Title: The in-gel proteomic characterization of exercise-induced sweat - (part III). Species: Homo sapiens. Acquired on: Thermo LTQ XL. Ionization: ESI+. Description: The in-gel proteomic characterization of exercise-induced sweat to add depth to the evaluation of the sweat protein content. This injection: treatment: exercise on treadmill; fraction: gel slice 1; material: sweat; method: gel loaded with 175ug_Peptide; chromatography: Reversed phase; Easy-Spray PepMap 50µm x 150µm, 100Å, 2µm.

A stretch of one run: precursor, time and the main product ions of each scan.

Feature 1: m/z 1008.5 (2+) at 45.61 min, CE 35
1314.7 / 226, 1201.7 / 739, 1084.5 / 323, 1045.6 / 653,
991.5 / 276, 990.5 / 230, 971.5 / 508, 951.8 / 545,
951.0 / 741, 942.5 / 214, 932.5 / 726, 845.6 / 321,
836.7 / 1000, 758.5 / 295

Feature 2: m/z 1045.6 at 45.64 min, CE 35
1028.7 / 326, 1027.6 / 1000, 1026.5 / 76, 1015.7 / 312,
1010.6 / 92, 1009.5 / 107, 1001.4 / 299, 997.6 / 70,
931.5 / 50, 845.5 / 74, 758.5 / 157, 741.5 / 74,
521.2 / 49, 409.3 / 87

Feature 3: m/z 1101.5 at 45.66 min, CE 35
1084.5 / 1000, 1083.6 / 838, 1082.7 / 116, 1066.6 / 175,
1056.5 / 110, 1027.6 / 69, 961.7 / 620, 838.3 / 79,
814.6 / 136, 701.5 / 74, 693.4 / 78, 684.4 / 89,
675.4 / 83, 409.2 / 269

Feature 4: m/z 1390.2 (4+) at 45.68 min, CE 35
1632.7 / 890, 1594.3 / 906, 1561.5 / 706, 1523.3 / 339,
1505.6 / 384, 1480.6 / 1000, 1437.4 / 752, 1372.5 / 396,
1343.5 / 699, 1315.8 / 552, 1201.7 / 360, 1045.6 / 414,
951.8 / 331, 932.5 / 330

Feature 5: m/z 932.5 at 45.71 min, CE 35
915.4 / 432, 914.4 / 1000, 913.4 / 212, 902.6 / 386,
901.9 / 63, 897.6 / 84, 896.7 / 110, 888.6 / 262,
887.9 / 72, 884.4 / 123, 758.5 / 164, 741.4 / 156,
698.4 / 65, 521.1 / 74

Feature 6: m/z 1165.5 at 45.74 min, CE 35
1101.6 / 1000

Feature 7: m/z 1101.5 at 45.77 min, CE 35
1084.7 / 1000, 1083.8 / 678, 1083.1 / 188, 1066.5 / 168,
1056.5 / 105, 1027.6 / 66, 961.5 / 699, 944.5 / 65,
814.6 / 129, 701.5 / 85, 693.3 / 74, 684.3 / 87,
675.4 / 87, 409.3 / 292

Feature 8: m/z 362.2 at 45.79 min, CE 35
344.0 / 74, 343.2 / 30, 334.2 / 32, 317.1 / 1000,
316.4 / 164, 214.9 / 453, 187.1 / 126, 120.0 / 126

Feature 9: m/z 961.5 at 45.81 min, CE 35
944.6 / 1000, 943.7 / 949, 942.8 / 440, 928.7 / 166,
926.5 / 425, 915.6 / 122, 914.6 / 153, 701.5 / 138,
685.5 / 170, 684.3 / 229, 553.2 / 183, 409.3 / 741,
392.2 / 171, 293.1 / 122

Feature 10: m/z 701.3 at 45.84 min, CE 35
684.4 / 530, 683.3 / 297, 682.3 / 53, 673.4 / 74,
667.4 / 93, 666.4 / 287, 665.3 / 75, 527.4 / 45,
456.0 / 138, 409.2 / 1000, 392.3 / 204, 374.1 / 91,
293.2 / 133, 265.1 / 50

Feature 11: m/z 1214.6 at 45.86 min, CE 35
1197.7 / 736, 1196.6 / 1000, 1195.6 / 166, 1186.7 / 144,
1185.7 / 146, 1179.7 / 159, 1166.4 / 103, 1149.6 / 133,
1101.6 / 166, 1044.6 / 207, 1040.4 / 116, 1027.7 / 152,
961.5 / 302, 409.2 / 163

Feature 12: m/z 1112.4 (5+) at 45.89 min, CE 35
1438.5 / 421, 1437.5 / 577, 1343.5 / 517, 1281.6 / 569,
1253.4 / 608, 1225.3 / 1000, 1224.6 / 562, 1201.6 / 570,
1196.7 / 579, 1171.7 / 677, 1053.3 / 736, 959.5 / 468,
958.7 / 512, 932.6 / 381

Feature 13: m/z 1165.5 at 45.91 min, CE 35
1146.8 / 30, 1101.5 / 1000, 1100.9 / 78

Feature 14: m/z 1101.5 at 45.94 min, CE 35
1085.3 / 81, 1084.6 / 1000, 1083.6 / 529, 1082.7 / 189,
1080.3 / 58, 1073.6 / 61, 1066.5 / 155, 961.5 / 433,
927.5 / 59, 814.4 / 124, 701.4 / 67, 693.2 / 75,
684.4 / 78, 409.2 / 219

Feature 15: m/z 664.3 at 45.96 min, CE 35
647.4 / 1000, 646.3 / 849, 636.5 / 371, 635.9 / 71,
629.5 / 175, 628.3 / 76, 619.4 / 141, 618.5 / 82,
551.3 / 255, 533.3 / 64, 478.3 / 64, 437.3 / 74,
365.2 / 104, 347.3 / 88

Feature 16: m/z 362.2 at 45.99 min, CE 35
344.9 / 27, 343.9 / 145, 334.1 / 37, 317.0 / 1000,
214.9 / 387, 187.0 / 105, 120.0 / 99

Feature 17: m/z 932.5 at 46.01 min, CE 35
915.5 / 403, 914.6 / 1000, 913.8 / 318, 912.8 / 88,
902.5 / 510, 897.4 / 116, 896.4 / 141, 888.5 / 266,
884.5 / 126, 870.4 / 74, 758.6 / 161, 741.6 / 182,
723.5 / 61, 521.2 / 67

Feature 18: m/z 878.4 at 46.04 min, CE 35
861.5 / 1000, 860.6 / 855, 859.7 / 226, 850.5 / 549,
849.8 / 115, 843.4 / 150, 833.5 / 183, 779.4 / 149,
765.4 / 560, 763.5 / 90, 761.4 / 154, 692.3 / 97,
664.4 / 101, 551.3 / 122

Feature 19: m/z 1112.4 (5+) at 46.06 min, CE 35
1438.6 / 420, 1437.8 / 449, 1343.5 / 435, 1282.2 / 601,
1253.5 / 687, 1251.5 / 391, 1225.3 / 1000, 1224.6 / 455,
1220.5 / 382, 1201.9 / 447, 1196.7 / 678, 1171.4 / 443,
1053.3 / 518, 958.8 / 433

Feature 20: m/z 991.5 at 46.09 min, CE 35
974.5 / 1000, 973.5 / 879, 972.7 / 322, 963.6 / 572,
962.8 / 194, 956.5 / 140, 946.5 / 217, 892.5 / 193,
878.5 / 683, 877.8 / 346, 862.6 / 115, 860.6 / 216,
664.3 / 139, 551.3 / 133

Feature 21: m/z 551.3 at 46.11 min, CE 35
534.3 / 1000, 533.3 / 385, 532.5 / 79, 523.2 / 283,
516.3 / 150, 515.2 / 51, 506.4 / 110, 505.7 / 63,
438.2 / 108, 437.3 / 76, 409.4 / 44, 363.2 / 64,
347.2 / 70, 252.1 / 207

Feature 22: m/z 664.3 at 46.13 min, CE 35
647.4 / 1000, 646.4 / 750, 645.6 / 104, 636.3 / 451,
629.3 / 175, 628.3 / 55, 619.4 / 174, 551.3 / 202,
550.7 / 62, 533.2 / 67, 478.2 / 57, 365.3 / 66,
347.2 / 70, 251.9 / 55

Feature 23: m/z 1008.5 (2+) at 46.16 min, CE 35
1314.9 / 189, 1202.8 / 218, 1201.7 / 526, 1084.6 / 253,
1045.6 / 586, 991.8 / 217, 990.9 / 238, 971.5 / 441,
951.4 / 1000, 933.7 / 205, 932.6 / 539, 845.5 / 273,
836.8 / 977, 758.4 / 252

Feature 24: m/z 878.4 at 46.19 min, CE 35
861.5 / 1000, 860.7 / 950, 859.9 / 352, 850.5 / 604,
849.9 / 147, 843.5 / 167, 833.5 / 207, 779.4 / 150,
765.5 / 508, 764.8 / 182, 761.4 / 171, 692.4 / 111,
664.3 / 141, 551.3 / 143

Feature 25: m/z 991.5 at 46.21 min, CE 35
974.5 / 1000, 973.5 / 941, 972.7 / 437, 963.6 / 594,
962.7 / 168, 956.5 / 148, 946.6 / 263, 892.6 / 196,
878.6 / 810, 877.8 / 313, 860.5 / 203, 805.5 / 116,
664.4 / 145, 551.4 / 125

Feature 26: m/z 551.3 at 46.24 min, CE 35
534.3 / 1000, 533.4 / 593, 532.6 / 91, 523.2 / 353,
516.3 / 161, 515.2 / 64, 506.3 / 158, 438.2 / 120,
437.4 / 107, 381.2 / 60, 363.1 / 88, 347.2 / 83,
252.1 / 248, 249.1 / 50

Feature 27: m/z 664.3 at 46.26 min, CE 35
647.5 / 1000, 646.5 / 647, 645.8 / 181, 636.5 / 331,
629.3 / 161, 628.6 / 68, 619.4 / 177, 618.4 / 50,
551.3 / 218, 533.3 / 55, 437.4 / 49, 365.5 / 65,
347.2 / 75, 252.1 / 63

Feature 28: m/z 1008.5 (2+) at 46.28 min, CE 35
1314.9 / 183, 1201.8 / 551, 1084.6 / 334, 1046.7 / 180,
1045.6 / 598, 991.8 / 221, 990.9 / 246, 971.5 / 479,
951.8 / 421, 951.1 / 726, 932.5 / 601, 845.5 / 316,
836.8 / 1000, 758.4 / 267

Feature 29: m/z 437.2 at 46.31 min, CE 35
420.2 / 89, 419.2 / 939, 409.2 / 1000, 392.2 / 70,
391.3 / 55, 352.2 / 99, 324.2 / 214, 290.3 / 62,
267.2 / 547, 264.1 / 74, 251.2 / 92, 249.1 / 651,
221.1 / 133, 156.1 / 68

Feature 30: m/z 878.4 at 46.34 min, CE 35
861.5 / 1000, 860.6 / 816, 859.7 / 227, 850.5 / 560,
849.7 / 90, 843.4 / 165, 833.5 / 166, 779.4 / 147,
765.3 / 599, 761.4 / 158, 692.5 / 81, 664.3 / 127,
579.3 / 77, 551.3 / 116

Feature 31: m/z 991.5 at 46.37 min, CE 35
974.5 / 804, 973.5 / 1000, 972.6 / 453, 963.6 / 524,
962.8 / 219, 956.0 / 137, 946.5 / 309, 892.5 / 179,
878.5 / 805, 877.8 / 296, 876.6 / 114, 860.5 / 211,
764.5 / 114, 664.4 / 142

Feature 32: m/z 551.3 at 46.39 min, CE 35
534.3 / 1000, 533.3 / 384, 532.6 / 78, 523.3 / 302,
516.3 / 130, 515.5 / 51, 506.3 / 133, 438.2 / 105,
437.4 / 105, 365.1 / 42, 363.1 / 69, 347.2 / 91,
252.1 / 201, 249.1 / 43

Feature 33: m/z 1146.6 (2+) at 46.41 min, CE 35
1797.6 / 189, 1588.7 / 645, 1501.8 / 277, 1414.6 / 282,
1267.6 / 332, 1131.1 / 1000, 1130.5 / 346, 1129.6 / 675,
1128.6 / 459, 1126.4 / 556, 1122.4 / 207, 1107.6 / 219,
907.4 / 356, 808.6 / 286

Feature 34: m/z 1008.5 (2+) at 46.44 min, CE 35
1201.7 / 658, 1171.7 / 221, 1084.5 / 303, 1045.6 / 723,
991.6 / 695, 990.4 / 313, 989.6 / 250, 971.6 / 560,
951.2 / 1000, 942.9 / 261, 932.5 / 709, 845.6 / 343,
836.6 / 824, 758.5 / 316

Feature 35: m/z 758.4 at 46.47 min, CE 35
741.4 / 1000, 740.5 / 926, 739.8 / 302, 724.5 / 101,
723.4 / 186, 722.4 / 196, 714.5 / 347, 698.4 / 208,
697.6 / 94, 696.4 / 116, 680.5 / 103, 549.3 / 103,
497.3 / 113, 480.3 / 146

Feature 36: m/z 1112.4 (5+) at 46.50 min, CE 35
1437.7 / 278, 1344.0 / 262, 1343.3 / 230, 1282.2 / 383,
1253.2 / 291, 1225.2 / 1000, 1220.8 / 289, 1201.9 / 424,
1201.3 / 284, 1196.9 / 231, 1196.2 / 284, 1053.4 / 654,
1045.7 / 279, 958.8 / 274

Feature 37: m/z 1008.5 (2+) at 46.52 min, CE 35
1314.9 / 204, 1201.7 / 584, 1084.6 / 258, 1045.6 / 550,
991.7 / 436, 990.7 / 317, 971.4 / 489, 951.7 / 176,
951.1 / 771, 942.4 / 189, 932.6 / 618, 845.6 / 214,
836.7 / 1000, 758.4 / 251

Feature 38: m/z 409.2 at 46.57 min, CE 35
392.2 / 1000, 391.2 / 762, 390.4 / 336, 374.2 / 194,
373.2 / 96, 365.2 / 93, 263.1 / 573, 261.1 / 126,
239.2 / 107, 235.1 / 138, 221.1 / 135, 206.0 / 439,
178.1 / 964, 175.2 / 293

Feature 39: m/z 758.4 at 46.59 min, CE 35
741.4 / 897, 740.5 / 1000, 739.2 / 98, 723.4 / 148,
722.5 / 72, 714.4 / 349, 698.4 / 191, 696.4 / 77,
680.2 / 81, 661.3 / 80, 567.3 / 81, 489.3 / 73,
480.4 / 91, 365.2 / 79

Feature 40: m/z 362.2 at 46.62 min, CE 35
345.1 / 53, 344.1 / 163, 343.4 / 79, 334.1 / 66,
316.9 / 1000, 247.2 / 32, 215.0 / 416, 187.1 / 110,
120.0 / 114

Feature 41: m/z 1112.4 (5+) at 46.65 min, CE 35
1438.6 / 495, 1437.7 / 590, 1343.6 / 538, 1281.9 / 901,
1253.6 / 688, 1225.5 / 742, 1224.9 / 1000, 1220.7 / 472,
1201.5 / 799, 1196.5 / 725, 1171.5 / 963, 1053.5 / 690,
959.6 / 477, 958.8 / 674

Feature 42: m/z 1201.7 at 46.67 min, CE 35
1184.7 / 466, 1183.7 / 1000, 1171.7 / 231, 1166.7 / 182,
1165.7 / 121, 1158.0 / 216, 1141.6 / 420, 1045.7 / 268,
1027.6 / 156, 951.1 / 109, 940.6 / 167, 932.6 / 146,
826.5 / 208, 758.4 / 131

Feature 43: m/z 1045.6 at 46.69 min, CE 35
1028.7 / 310, 1027.6 / 1000, 1015.6 / 268, 1010.7 / 107,
1009.6 / 70, 1001.5 / 257, 997.6 / 89, 992.6 / 45,
983.6 / 48, 932.6 / 47, 845.6 / 81, 758.4 / 158,
741.5 / 83, 521.2 / 71

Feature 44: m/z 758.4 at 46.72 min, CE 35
741.5 / 694, 740.6 / 1000, 739.9 / 316, 723.4 / 150,
722.2 / 116, 714.5 / 257, 713.9 / 74, 698.4 / 190,
696.5 / 84, 584.5 / 91, 566.3 / 89, 497.3 / 88,
480.2 / 110, 434.3 / 67

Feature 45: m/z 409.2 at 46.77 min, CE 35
392.2 / 1000, 391.1 / 796, 390.3 / 271, 381.1 / 102,
374.2 / 145, 365.2 / 110, 337.0 / 140, 296.1 / 115,
263.1 / 599, 235.1 / 153, 221.2 / 137, 206.0 / 500,
178.2 / 997, 175.1 / 161

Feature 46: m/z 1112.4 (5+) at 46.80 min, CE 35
1438.1 / 510, 1343.5 / 457, 1282.0 / 515, 1253.6 / 528,
1225.4 / 1000, 1224.7 / 500, 1220.5 / 394, 1201.7 / 754,
1196.5 / 478, 1171.6 / 565, 1053.5 / 555, 1045.8 / 353,
959.0 / 702, 951.3 / 389

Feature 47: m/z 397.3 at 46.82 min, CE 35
379.1 / 96, 378.3 / 32, 369.2 / 1000, 368.6 / 150,
352.0 / 94, 326.1 / 105, 308.3 / 49, 298.2 / 103,
297.6 / 38, 284.1 / 792, 283.5 / 123, 266.3 / 73,
239.2 / 54, 185.1 / 48

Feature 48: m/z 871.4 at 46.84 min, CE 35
853.5 / 538, 852.8 / 114, 835.4 / 49, 743.3 / 116,
725.4 / 1000, 707.3 / 104, 697.5 / 158, 626.4 / 363,
608.3 / 54, 598.4 / 43, 498.2 / 57, 489.2 / 58,
383.4 / 75, 352.2 / 47

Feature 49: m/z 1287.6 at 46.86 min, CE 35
1270.6 / 1000, 1269.7 / 345, 1268.6 / 71, 1252.6 / 92,
1251.6 / 34

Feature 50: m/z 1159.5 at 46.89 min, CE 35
1142.5 / 1000, 1141.6 / 483, 1140.6 / 113, 1138.1 / 22,
1131.6 / 27, 1130.5 / 25, 1124.6 / 63, 1123.9 / 33,
1123.0 / 27, 1114.4 / 26, 1046.7 / 27, 1045.7 / 70,
1013.2 / 25, 897.4 / 39

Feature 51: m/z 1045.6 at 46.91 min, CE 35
1028.6 / 385, 1027.6 / 1000, 1026.9 / 266, 1015.6 / 279,
1010.5 / 138, 1009.5 / 86, 1001.8 / 191, 1001.1 / 94,
997.7 / 86, 983.6 / 61, 845.6 / 61, 758.6 / 143,
741.5 / 102, 521.2 / 71

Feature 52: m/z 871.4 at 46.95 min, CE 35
853.5 / 446, 852.7 / 117, 835.5 / 57, 743.4 / 117,
725.4 / 1000, 707.3 / 97, 697.5 / 176, 627.3 / 36,
626.3 / 391, 608.3 / 55, 598.3 / 50, 512.3 / 51,
489.2 / 56, 383.3 / 92

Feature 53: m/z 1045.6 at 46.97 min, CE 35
1028.6 / 389, 1027.6 / 1000, 1026.8 / 139, 1015.6 / 302,
1010.6 / 81, 1009.7 / 128, 1001.6 / 250, 997.6 / 53,
983.6 / 56, 845.5 / 70, 758.6 / 113, 741.5 / 70,
698.5 / 54, 521.2 / 63

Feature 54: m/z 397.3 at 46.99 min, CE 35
380.3 / 43, 379.2 / 461, 378.3 / 74, 369.2 / 1000,
368.6 / 284, 353.1 / 64, 352.1 / 120, 326.2 / 129,
308.2 / 58, 298.2 / 124, 284.0 / 948, 266.2 / 73,
239.0 / 68, 185.0 / 45

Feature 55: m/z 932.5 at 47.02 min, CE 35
915.5 / 525, 914.5 / 1000, 913.7 / 307, 902.6 / 420,
898.5 / 80, 897.4 / 118, 896.5 / 115, 888.6 / 220,
888.0 / 111, 884.5 / 134, 758.6 / 185, 741.4 / 165,
698.4 / 71, 521.3 / 86

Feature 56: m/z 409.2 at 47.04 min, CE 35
392.2 / 919, 391.1 / 607, 390.4 / 292, 374.2 / 141,
365.1 / 130, 296.1 / 84, 263.2 / 512, 261.0 / 80,
239.2 / 76, 235.1 / 128, 221.1 / 123, 206.0 / 422,
178.1 / 1000, 175.0 / 118

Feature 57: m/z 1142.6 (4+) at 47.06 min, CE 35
1438.2 / 835, 1437.4 / 645, 1337.6 / 336, 1212.8 / 333,
1201.6 / 472, 1126.7 / 367, 1125.6 / 722, 1124.6 / 1000,
1045.6 / 364, 996.4 / 389, 959.1 / 440, 951.3 / 379,
932.5 / 336, 897.5 / 377

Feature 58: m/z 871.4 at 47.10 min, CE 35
853.5 / 473, 852.7 / 173, 835.4 / 70, 743.4 / 110,
725.4 / 1000, 724.7 / 53, 707.3 / 95, 697.4 / 186,
626.3 / 372, 608.3 / 53, 598.4 / 47, 512.3 / 50,
489.2 / 49, 383.3 / 84

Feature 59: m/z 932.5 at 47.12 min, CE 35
915.5 / 557, 914.6 / 1000, 913.9 / 460, 903.6 / 77,
902.4 / 583, 897.6 / 149, 896.6 / 175, 888.6 / 366,
884.5 / 169, 758.5 / 219, 741.5 / 220, 698.5 / 103,
521.3 / 81, 497.3 / 79

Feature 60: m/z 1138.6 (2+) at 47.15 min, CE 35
1306.6 / 141, 1126.4 / 254, 1123.4 / 1000, 1122.4 / 711,
1121.5 / 447, 1118.1 / 159, 1084.4 / 153, 1083.5 / 252,
1075.2 / 203, 1026.7 / 182, 1025.8 / 156, 1012.4 / 156,
994.5 / 349, 865.5 / 155

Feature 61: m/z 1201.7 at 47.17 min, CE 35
1184.7 / 460, 1183.7 / 1000, 1171.7 / 296, 1166.7 / 146,
1157.8 / 292, 1141.8 / 387, 1045.6 / 290, 1027.6 / 198,
1009.7 / 115, 951.3 / 236, 940.6 / 165, 932.5 / 172,
836.8 / 120, 826.5 / 159

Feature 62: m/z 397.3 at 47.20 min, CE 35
380.1 / 156, 379.0 / 478, 378.3 / 98, 369.2 / 1000,
368.6 / 378, 353.2 / 66, 352.2 / 106, 326.2 / 124,
308.3 / 73, 298.1 / 129, 284.0 / 841, 283.4 / 172,
266.1 / 75, 239.1 / 71

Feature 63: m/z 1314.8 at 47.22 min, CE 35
1297.9 / 368, 1296.8 / 1000, 1295.5 / 97, 1284.8 / 339,
1279.9 / 92, 1270.8 / 325, 1254.7 / 398, 1252.7 / 98,
1158.9 / 109, 1140.6 / 173, 1122.7 / 97, 1053.7 / 191,
939.7 / 150, 921.6 / 90

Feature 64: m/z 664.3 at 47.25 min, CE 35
647.3 / 1000, 646.4 / 677, 645.7 / 130, 636.3 / 380,
629.4 / 191, 628.4 / 93, 620.6 / 56, 619.3 / 157,
551.3 / 217, 550.5 / 54, 478.3 / 56, 437.2 / 53,
365.2 / 82, 347.3 / 62

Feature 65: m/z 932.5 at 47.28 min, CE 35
915.5 / 476, 914.6 / 1000, 913.9 / 269, 913.0 / 80,
902.5 / 453, 897.4 / 106, 896.5 / 145, 888.5 / 268,
884.5 / 181, 870.4 / 69, 758.5 / 130, 741.5 / 148,
698.6 / 68, 521.4 / 79

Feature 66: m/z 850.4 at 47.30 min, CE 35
833.5 / 788, 832.6 / 525, 831.8 / 361, 818.4 / 200,
817.6 / 96, 779.4 / 1000, 740.5 / 147, 722.6 / 128,
718.4 / 579, 664.3 / 480, 647.3 / 131, 639.4 / 125,
605.2 / 223, 551.3 / 171

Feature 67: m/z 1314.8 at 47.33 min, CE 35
1297.8 / 469, 1296.8 / 1000, 1296.1 / 256, 1284.8 / 367,
1279.9 / 156, 1278.7 / 194, 1270.7 / 423, 1254.8 / 492,
1254.2 / 215, 1158.8 / 137, 1140.8 / 159, 1053.7 / 213,
939.7 / 190, 921.7 / 126

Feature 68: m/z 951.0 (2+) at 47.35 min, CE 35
1314.8 / 129, 1202.6 / 142, 1201.7 / 424, 1046.7 / 167,
1045.6 / 484, 969.7 / 125, 934.7 / 129, 933.6 / 421,
932.5 / 495, 857.6 / 138, 856.5 / 313, 845.4 / 237,
836.7 / 1000, 758.5 / 182

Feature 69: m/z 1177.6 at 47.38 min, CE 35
1160.5 / 535, 1159.5 / 1000, 1149.7 / 324, 1142.7 / 112,
1141.3 / 117, 1132.6 / 148, 1102.6 / 236, 1078.7 / 138,
1064.6 / 450, 1048.6 / 144, 1046.5 / 146, 991.5 / 160,
878.4 / 381, 860.4 / 149

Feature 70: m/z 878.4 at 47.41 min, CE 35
861.5 / 921, 860.6 / 1000, 859.7 / 252, 850.5 / 547,
849.8 / 110, 843.4 / 167, 833.5 / 190, 779.4 / 142,
765.5 / 431, 764.9 / 194, 761.4 / 156, 692.4 / 98,
664.4 / 123, 551.3 / 123

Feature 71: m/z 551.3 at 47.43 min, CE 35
534.3 / 1000, 533.3 / 476, 523.2 / 300, 516.3 / 145,
515.2 / 53, 506.3 / 132, 438.2 / 108, 437.2 / 122,
381.2 / 46, 365.3 / 42, 363.3 / 52, 347.1 / 103,
324.1 / 55, 252.1 / 215

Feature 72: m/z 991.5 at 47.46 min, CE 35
974.4 / 1000, 973.5 / 969, 972.5 / 259, 963.6 / 547,
962.9 / 192, 956.6 / 140, 946.6 / 224, 892.4 / 201,
878.5 / 677, 877.8 / 242, 860.5 / 185, 777.5 / 113,
764.5 / 104, 664.4 / 107

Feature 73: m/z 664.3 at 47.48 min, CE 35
647.3 / 1000, 646.3 / 734, 645.3 / 89, 636.5 / 387,
635.7 / 59, 629.4 / 167, 628.5 / 72, 619.4 / 181,
551.4 / 231, 550.2 / 60, 535.3 / 50, 437.3 / 67,
347.3 / 77, 252.0 / 55

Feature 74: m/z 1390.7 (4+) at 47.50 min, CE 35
1632.6 / 714, 1594.4 / 642, 1561.5 / 705, 1523.7 / 462,
1505.9 / 629, 1480.6 / 827, 1437.9 / 1000, 1437.1 / 429,
1372.3 / 472, 1343.5 / 555, 1316.0 / 452, 1201.6 / 556,
951.5 / 515, 932.5 / 400

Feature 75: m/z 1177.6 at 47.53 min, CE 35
1160.8 / 612, 1159.6 / 1000, 1158.7 / 161, 1149.5 / 437,
1139.3 / 124, 1132.6 / 168, 1102.5 / 241, 1078.6 / 178,
1064.6 / 403, 991.6 / 121, 963.5 / 112, 878.4 / 338,
860.4 / 111, 779.4 / 119

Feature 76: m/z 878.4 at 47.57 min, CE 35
861.4 / 1000, 860.5 / 850, 859.7 / 198, 850.5 / 533,
849.8 / 125, 843.5 / 171, 833.5 / 168, 779.4 / 145,
765.5 / 442, 764.9 / 180, 761.3 / 161, 692.4 / 106,
664.5 / 104, 551.3 / 116

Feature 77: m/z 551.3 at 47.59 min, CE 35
534.2 / 1000, 533.1 / 546, 523.2 / 314, 516.2 / 156,
515.2 / 58, 506.2 / 108, 505.3 / 36, 438.3 / 122,
437.3 / 111, 381.3 / 40, 363.1 / 68, 347.4 / 67,
324.2 / 47, 252.1 / 210

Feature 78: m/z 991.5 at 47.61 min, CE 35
974.6 / 876, 973.6 / 1000, 972.6 / 406, 963.7 / 520,
962.9 / 199, 956.5 / 165, 946.6 / 229, 892.5 / 213,
878.5 / 840, 877.6 / 220, 861.6 / 128, 860.4 / 176,
805.5 / 119, 551.3 / 111

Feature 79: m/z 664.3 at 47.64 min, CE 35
647.4 / 1000, 646.4 / 680, 645.7 / 191, 636.4 / 304,
635.7 / 74, 629.4 / 175, 628.6 / 71, 619.4 / 138,
551.3 / 241, 550.2 / 60, 533.4 / 52, 478.3 / 56,
365.3 / 57, 347.1 / 69

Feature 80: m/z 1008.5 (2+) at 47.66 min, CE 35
1202.8 / 211, 1201.8 / 459, 1084.6 / 239, 1046.6 / 235,
1045.6 / 494, 991.3 / 351, 971.5 / 396, 951.8 / 513,
951.0 / 521, 933.5 / 213, 932.5 / 582, 845.5 / 223,
836.9 / 1000, 758.5 / 265

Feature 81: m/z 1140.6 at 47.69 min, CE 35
1123.6 / 1000, 1122.6 / 763, 1121.7 / 392, 1111.8 / 122,
1105.6 / 136, 1012.5 / 245, 994.5 / 984, 993.9 / 146,
977.4 / 227, 865.5 / 302, 848.4 / 114, 837.6 / 177,
785.5 / 144, 413.3 / 136

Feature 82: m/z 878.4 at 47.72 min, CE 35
861.5 / 1000, 860.7 / 940, 859.9 / 461, 850.5 / 689,
849.8 / 145, 843.5 / 204, 833.5 / 215, 779.5 / 135,
765.5 / 666, 764.5 / 102, 761.4 / 190, 692.5 / 101,
664.4 / 129, 551.4 / 146

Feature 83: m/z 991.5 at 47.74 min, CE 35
974.5 / 1000, 973.7 / 989, 972.9 / 679, 963.5 / 791,
956.5 / 166, 946.6 / 250, 892.5 / 182, 878.6 / 885,
877.8 / 257, 876.7 / 160, 862.5 / 136, 860.4 / 228,
763.6 / 129, 664.3 / 147

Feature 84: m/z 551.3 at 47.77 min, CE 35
534.3 / 1000, 533.2 / 488, 532.5 / 71, 523.3 / 254,
516.2 / 144, 515.2 / 48, 506.3 / 120, 438.2 / 101,
437.3 / 79, 381.2 / 52, 363.1 / 65, 347.3 / 80,
252.1 / 214, 249.1 / 43

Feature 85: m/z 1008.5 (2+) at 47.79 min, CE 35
1314.9 / 219, 1201.8 / 543, 1084.6 / 292, 1045.5 / 542,
992.1 / 163, 991.4 / 322, 990.6 / 232, 989.8 / 227,
971.5 / 498, 951.2 / 1000, 932.5 / 607, 845.5 / 213,
836.8 / 926, 758.4 / 246

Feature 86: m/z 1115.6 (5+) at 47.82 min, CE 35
1343.6 / 195, 1256.9 / 247, 1229.2 / 334, 1225.4 / 234,
1224.5 / 198, 1213.1 / 197, 1201.8 / 209, 1200.6 / 230,
1103.4 / 1000, 1100.1 / 389, 1099.5 / 248, 1098.7 / 248,
1056.0 / 209, 932.6 / 174

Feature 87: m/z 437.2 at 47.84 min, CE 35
420.3 / 69, 419.1 / 996, 409.2 / 1000, 393.1 / 61,
392.3 / 71, 391.2 / 98, 352.3 / 104, 324.2 / 269,
267.2 / 448, 264.2 / 65, 251.2 / 82, 249.1 / 572,
221.1 / 95, 156.1 / 62

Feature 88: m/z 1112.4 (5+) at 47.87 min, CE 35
1438.5 / 241, 1437.7 / 330, 1344.0 / 323, 1282.1 / 342,
1253.5 / 353, 1225.2 / 1000, 1220.8 / 282, 1201.9 / 361,
1196.2 / 534, 1171.6 / 392, 1053.5 / 364, 1045.6 / 223,
958.8 / 318, 932.5 / 219

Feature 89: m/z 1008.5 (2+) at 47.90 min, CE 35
1314.8 / 251, 1202.7 / 276, 1201.7 / 564, 1084.6 / 310,
1046.6 / 245, 1045.5 / 619, 991.6 / 249, 990.7 / 274,
971.4 / 548, 951.7 / 756, 951.1 / 612, 932.5 / 565,
836.8 / 1000, 758.4 / 293

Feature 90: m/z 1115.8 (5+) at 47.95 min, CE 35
1285.7 / 264, 1229.0 / 454, 1225.3 / 316, 1224.5 / 287,
1212.9 / 352, 1200.4 / 291, 1175.4 / 244, 1103.3 / 1000,
1100.2 / 374, 1099.6 / 588, 1094.2 / 333, 1056.4 / 256,
1045.6 / 257, 932.7 / 254

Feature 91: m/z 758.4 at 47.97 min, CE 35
741.5 / 822, 740.6 / 1000, 739.8 / 402, 724.4 / 81,
723.6 / 112, 722.8 / 110, 714.4 / 366, 698.4 / 185,
673.2 / 82, 601.4 / 90, 566.2 / 110, 497.2 / 93,
489.3 / 84, 480.3 / 95
